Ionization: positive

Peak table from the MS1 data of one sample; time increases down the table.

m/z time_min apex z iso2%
559.487 16.41 1.8e2 - -
557.469 16.41 1.6e2 - -
459.360 16.41 1.3e2 - -
641.560 16.41 1.2e2 - -
421.358 16.41 1.1e2 - -
746.561 16.41 8.9e1 - -
528.550 16.41 8.3e1 - -
428.417 16.41 5.8e1 - -
741.607 16.41 5.7e1 - -
395.343 16.41 5.4e1 - -
370.340 16.41 4.8e1 - -
598.527 16.42 1.8e2 - -
645.609 16.42 1.4e2 - -
582.489 16.42 1.1e2 - -
427.397 16.42 8.3e1 - -
673.645 16.42 7.8e1 - -
429.323 16.42 7.5e1 - -
405.322 16.42 7.2e1 - -
839.605 16.42 5.9e1 - -
402.304 16.42 5.0e1 - -
313.249 16.42 4.5e1 - -
656.586 16.43 1.9e2 - -
793.561 16.43 1.4e2 1 -
686.648 16.43 1.2e2 - -
513.516 16.43 1.2e2 - -
624.535 16.43 9.8e1 - -
689.664 16.43 8.5e1 - -
412.387 16.43 8.3e1 - -
617.480 16.43 7.8e1 - -
728.696 16.43 7.0e1 - -
431.337 16.43 6.7e1 - -
500.526 16.43 5.6e1 - -
542.449 16.44 1.9e2 - -
505.453 16.44 1.8e2 - -
449.387 16.44 1.8e2 - -
559.495 16.44 1.7e2 - -
793.575 16.44 1.7e2 1 -
543.458 16.44 1.7e2 - -
377.296 16.44 1.1e2 - -
700.671 16.44 1.1e2 - -
393.320 16.44 1.0e2 - -
357.270 16.44 9.8e1 - -
355.305 16.44 9.8e1 - -
802.623 16.44 8.6e1 1 -
659.514 16.44 8.2e1 - -
653.554 16.44 7.7e1 - -
420.365 16.44 7.6e1 - -
679.690 16.44 7.4e1 - -
458.376 16.44 7.0e1 - -
352.311 16.44 5.6e1 - -
416.325 16.44 4.9e1 - -
519.467 16.45 2.0e2 - -
638.659 16.45 1.7e2 - -
448.385 16.45 1.5e2 - -
569.579 16.45 1.5e2 - -
698.616 16.45 1.4e2 - -
692.696 16.45 1.1e2 - -
443.338 16.45 9.6e1 - -
403.311 16.45 7.9e1 - -
728.581 16.45 7.0e1 - -
759.588 16.45 5.9e1 - -
383.334 16.45 5.4e1 - -
587.520 16.46 1.7e2 - -
726.649 16.46 1.1e2 - -
673.632 16.46 1.1e2 - -
354.296 16.46 8.5e1 - -
727.619 16.46 8.1e1 - -
754.667 16.46 6.3e1 - -
382.342 16.46 6.0e1 - -
733.560 16.46 5.4e1 - -
621.608 16.46 1.9e2 - -
678.681 16.46 1.5e2 - -
655.561 16.46 1.2e2 - -
583.489 16.46 1.1e2 - -
446.361 16.46 1.0e2 - -
457.358 16.46 9.2e1 - -
417.318 16.46 7.5e1 - -
585.495 16.47 1.6e2 - -
470.468 16.47 1.3e2 - -
637.640 16.47 1.3e2 - -
555.453 16.47 1.2e2 - -
668.595 16.47 1.2e2 - -
716.695 16.47 8.3e1 - -
407.339 16.47 8.3e1 - -
511.397 16.47 7.0e1 - -
720.711 16.47 6.4e1 - -
418.343 16.47 6.1e1 - -
102.095 16.47 4.5e1 - -
461.385 16.48 1.7e2 - -
749.540 16.48 1.5e2 1 -
639.656 16.48 9.2e1 - -
920.712 16.48 7.5e1 - -
284.299 16.48 6.6e1 - -
413.280 16.48 5.3e1 - -
569.468 16.49 1.1e2 - -
609.301 16.49 1.1e2 - -
570.599 16.49 8.3e1 - -
431.345 16.49 6.6e1 - -
925.280 16.49 5.2e1 - -
452.413 16.50 1.8e2 - -
453.408 16.50 1.3e2 - -
540.444 16.50 1.1e2 - -
500.422 16.50 1.0e2 - -
663.657 16.50 1.0e2 - -
696.615 16.50 9.6e1 - -
704.701 16.50 8.7e1 1 -
706.537 16.50 8.2e1 - -
672.532 16.50 7.1e1 - -
768.665 16.50 6.9e1 - -
406.348 16.50 6.7e1 - -
103.961 16.50 6.4e1 - -
703.694 16.50 6.2e1 - -
349.292 16.50 5.3e1 - -
705.522 16.51 1.6e2 - -
468.452 16.51 1.5e2 - -
463.405 16.51 1.5e2 - -
666.688 16.51 1.2e2 - -
460.384 16.51 1.2e2 - -
718.717 16.51 6.8e1 - -
353.293 16.51 6.2e1 - -
925.265 16.51 4.7e1 - -
379.308 16.52 1.8e2 - -
609.604 16.52 1.7e2 - -
502.428 16.52 1.4e2 - -
647.626 16.52 1.4e2 - -
483.470 16.52 1.2e2 - -
625.651 16.52 8.3e1 - -
691.678 16.52 7.0e1 - -
640.583 16.52 1.8e2 - -
702.547 16.52 1.6e2 1 -
654.592 16.52 1.5e2 - -
527.431 16.52 1.4e2 - -
627.530 16.52 1.4e2 - -
448.388 16.52 1.3e2 - -
513.515 16.52 1.1e2 - -
380.327 16.52 1.1e2 - -
556.582 16.52 1.0e2 - -
714.692 16.52 6.1e1 - -
413.385 16.52 5.5e1 - -
514.431 16.53 1.3e2 - -
443.346 16.53 1.0e2 - -
735.459 16.53 9.6e1 - -
667.559 16.53 8.2e1 - -
428.418 16.53 6.4e1 - -
485.492 16.53 5.8e1 - -
398.374 16.53 5.8e1 - -
356.320 16.53 4.1e1 - -
423.364 16.54 1.7e2 - -
401.289 16.54 1.5e2 - -
687.626 16.54 1.1e2 - -
583.490 16.54 1.1e2 - -
682.620 16.54 1.0e2 - -
697.611 16.54 8.1e1 - -
695.590 16.54 8.0e1 - -
689.677 16.54 7.8e1 - -
442.434 16.54 5.9e1 - -
384.359 16.54 5.0e1 - -
491.426 16.55 1.8e2 - -
633.607 16.55 1.6e2 - -
425.384 16.55 1.4e2 - -
661.498 16.55 1.3e2 - -
616.466 16.55 9.8e1 - -
680.705 16.55 7.8e1 - -
706.720 16.55 6.7e1 - -
675.514 16.55 6.3e1 - -
453.344 16.56 2.0e2 - -
601.520 16.56 1.9e2 - -
367.308 16.56 1.3e2 - -
699.606 16.56 1.1e2 - -
377.301 16.56 9.8e1 - -
626.203 16.56 7.0e1 - -
431.346 16.56 6.8e1 - -
471.470 16.56 5.3e1 - -
599.518 16.57 1.6e2 - -
585.504 16.57 1.4e2 - -
696.611 16.57 9.7e1 - -
457.367 16.57 8.9e1 - -
691.690 16.57 6.5e1 - -
432.356 16.57 5.8e1 - -
413.289 16.57 5.7e1 - -
717.568 16.57 5.3e1 - -
378.314 16.57 4.9e1 - -
603.568 16.57 1.3e2 - -
645.607 16.57 1.2e2 - -
614.185 16.57 1.2e2 1 -
683.190 16.57 1.1e2 - -
684.197 16.57 1.0e2 - -
366.318 16.57 8.4e1 - -
685.199 16.57 8.3e1 - -
528.548 16.57 7.7e1 - -
677.511 16.57 7.3e1 - -
582.488 16.58 1.3e2 - -
624.204 16.58 1.2e2 1 -
709.230 16.58 9.4e1 - -
415.308 16.58 9.3e1 - -
697.599 16.58 9.0e1 - -
727.623 16.58 7.9e1 - -
711.220 16.58 5.4e1 - -
418.338 16.58 4.6e1 - -
804.630 16.58 4.4e1 - -
553.552 16.59 1.8e2 - -
451.396 16.59 1.7e2 - -
572.438 16.59 1.3e2 - -
381.322 16.59 1.0e2 - -
700.677 16.59 8.6e1 - -
456.458 16.59 7.3e1 - -
472.385 16.59 7.2e1 - -
730.720 16.59 5.5e1 - -
533.476 16.60 2.0e2 - -
573.441 16.60 1.7e2 - -
625.640 16.60 9.2e1 - -
446.365 16.60 8.2e1 - -
660.494 16.60 5.8e1 - -
428.423 16.60 5.3e1 - -
484.496 16.61 1.2e2 1 -
584.606 16.61 8.2e1 - -
747.574 16.61 6.5e1 - -
720.733 16.61 5.3e1 - -
626.667 16.61 5.0e1 - -
732.558 16.61 4.9e1 - -
618.457 16.61 4.8e1 - -
370.337 16.61 4.7e1 - -
498.399 16.62 1.5e2 - -
555.558 16.62 1.5e2 - -
789.611 16.62 6.1e1 - -
365.297 16.62 6.0e1 - -
513.420 16.63 1.3e2 - -
597.504 16.63 1.3e2 - -
486.400 16.63 1.1e2 - -
408.363 16.63 9.3e1 - -
345.250 16.63 9.2e1 - -
703.538 16.63 7.7e1 - -
420.366 16.63 7.6e1 - -
353.297 16.63 5.2e1 - -
291.257 16.63 5.0e1 - -
419.356 16.63 1.1e2 - -
610.520 16.63 1.1e2 - -
411.368 16.63 1.1e2 - -
500.411 16.63 1.1e2 - -
570.596 16.63 9.2e1 - -
442.359 16.63 7.0e1 - -
465.412 16.64 1.9e2 - -
489.415 16.64 1.6e2 - -
688.659 16.64 1.2e2 - -
596.496 16.64 1.1e2 - -
673.631 16.64 1.0e2 - -
397.341 16.64 9.6e1 - -
643.589 16.64 8.9e1 - -
513.524 16.64 8.5e1 - -
533.369 16.64 7.3e1 - -
382.336 16.64 7.3e1 - -
687.652 16.64 6.9e1 - -
651.537 16.64 6.7e1 - -
395.345 16.64 6.3e1 - -
444.356 16.64 6.0e1 - -
575.532 16.65 1.8e2 - -
589.546 16.65 1.8e2 - -
422.369 16.65 1.5e2 - -
459.362 16.65 1.5e2 - -
647.621 16.65 1.4e2 - -
665.671 16.65 1.1e2 - -
651.655 16.65 1.1e2 - -
433.359 16.65 9.7e1 - -
527.538 16.65 9.0e1 - -
458.374 16.65 7.2e1 - -
714.581 16.65 6.8e1 - -
747.579 16.65 6.7e1 - -
385.294 16.65 4.6e1 - -
688.669 16.66 1.3e2 - -
261.156 16.66 1.2e2 - -
429.251 16.66 1.2e2 - -
443.340 16.66 1.1e2 - -
457.356 16.66 9.4e1 - -
355.304 16.66 8.3e1 - -
750.525 16.66 7.3e1 - -
442.431 16.66 7.1e1 - -
795.585 16.66 6.3e1 - -
113.136 16.66 6.0e1 - -
921.700 16.66 5.2e1 - -
658.617 16.67 1.9e2 - -
447.363 16.67 1.9e2 - -
624.640 16.67 1.9e2 - -
445.336 16.67 1.8e2 - -
543.458 16.67 1.6e2 - -
678.675 16.67 1.6e2 1 -
423.363 16.67 1.4e2 - -
470.462 16.67 1.4e2 - -
541.454 16.67 1.2e2 - -
261.152 16.67 1.2e2 - -
798.594 16.67 1.1e2 - -
446.356 16.67 1.0e2 - -
623.504 16.67 7.9e1 - -
663.480 16.67 7.7e1 - -
706.710 16.67 7.2e1 - -
790.604 16.67 6.6e1 - -
363.292 16.67 5.8e1 - -
715.581 16.67 5.5e1 - -
418.339 16.67 5.1e1 - -
663.655 16.68 1.1e2 - -
428.411 16.68 7.2e1 - -
716.709 16.68 6.4e1 - -
717.689 16.68 4.7e1 - -
450.402 16.68 1.8e2 - -
557.472 16.68 1.7e2 - -
652.667 16.68 1.7e2 - -
585.504 16.68 1.5e2 - -
677.668 16.68 1.2e2 - -
555.456 16.68 1.1e2 - -
433.353 16.68 8.5e1 - -
740.650 16.68 8.1e1 - -
784.591 16.68 7.9e1 - -
621.415 16.68 4.2e1 - -
587.533 16.69 1.4e2 - -
712.628 16.69 1.2e2 - -
417.315 16.69 8.9e1 - -
541.560 16.69 7.9e1 - -
389.288 16.69 6.9e1 - -
673.525 16.69 5.4e1 - -
378.311 16.69 5.3e1 - -
381.324 16.70 1.2e2 - -
680.707 16.70 8.3e1 - -
736.647 16.70 8.2e1 - -
368.320 16.70 6.0e1 - -
649.643 16.71 1.5e2 - -
685.588 16.71 1.2e2 - -
597.611 16.71 1.1e2 - -
696.617 16.71 1.0e2 - -
716.568 16.71 7.3e1 - -
472.394 16.71 7.0e1 - -
431.338 16.71 6.3e1 - -
655.559 16.72 1.2e2 - -
429.327 16.72 8.7e1 - -
412.381 16.72 8.5e1 - -
652.562 16.72 8.2e1 - -
273.175 16.72 7.2e1 - -
716.696 16.72 7.1e1 - -
786.621 16.72 5.9e1 - -
349.286 16.72 5.1e1 - -
742.708 16.72 5.0e1 - -
103.961 16.72 4.9e1 - -
514.434 16.73 1.4e2 - -
474.401 16.73 1.3e2 - -
714.683 16.73 7.7e1 - -
579.461 16.73 7.7e1 - -
788.618 16.73 7.2e1 1 -
413.387 16.73 6.5e1 - -
365.291 16.73 5.4e1 - -
786.612 16.73 5.4e1 - -
501.413 16.74 1.6e2 - -
527.433 16.74 1.4e2 - -
666.682 16.74 1.1e2 - -
433.356 16.74 9.7e1 - -
659.628 16.74 9.5e1 - -
403.303 16.74 9.4e1 - -
706.717 16.74 6.6e1 - -
718.563 16.74 5.6e1 - -
402.300 16.74 5.6e1 - -
667.697 16.74 5.4e1 - -
414.281 16.74 5.0e1 - -
526.431 16.74 1.9e2 - -
675.661 16.74 1.1e2 - -
609.509 16.74 8.5e1 - -
704.543 16.74 6.0e1 - -
682.616 16.75 1.2e2 - -
408.362 16.75 9.7e1 - -
457.360 16.75 9.4e1 - -
725.624 16.75 8.4e1 - -
273.170 16.75 8.0e1 - -
584.615 16.75 8.0e1 - -
472.384 16.75 7.7e1 - -
625.651 16.75 7.4e1 - -
511.400 16.75 6.9e1 - -
217.108 16.75 4.9e1 - -
629.573 16.76 1.2e2 - -
556.574 16.76 1.1e2 - -
692.699 16.76 1.0e2 1 -
639.663 16.76 8.3e1 - -
616.470 16.76 8.2e1 - -
920.733 16.76 6.0e1 - -
313.244 16.76 5.0e1 - -
832.652 16.76 4.6e1 - -
571.479 16.77 1.9e2 - -
468.451 16.77 1.8e2 - -
462.404 16.77 1.5e2 - -
483.466 16.77 1.5e2 - -
357.268 16.77 1.2e2 - -
583.485 16.77 1.2e2 - -
434.378 16.77 9.6e1 - -
556.585 16.77 9.2e1 - -
499.508 16.77 7.1e1 - -
368.315 16.77 7.0e1 - -
485.493 16.77 5.5e1 - -
345.247 16.77 4.1e1 - -
467.428 16.78 1.7e2 - -
672.626 16.78 1.7e2 - -
772.605 16.78 1.1e2 - -
680.693 16.78 1.1e2 1 -
738.640 16.78 7.8e1 - -
355.299 16.78 6.6e1 - -
784.645 16.78 5.7e1 - -
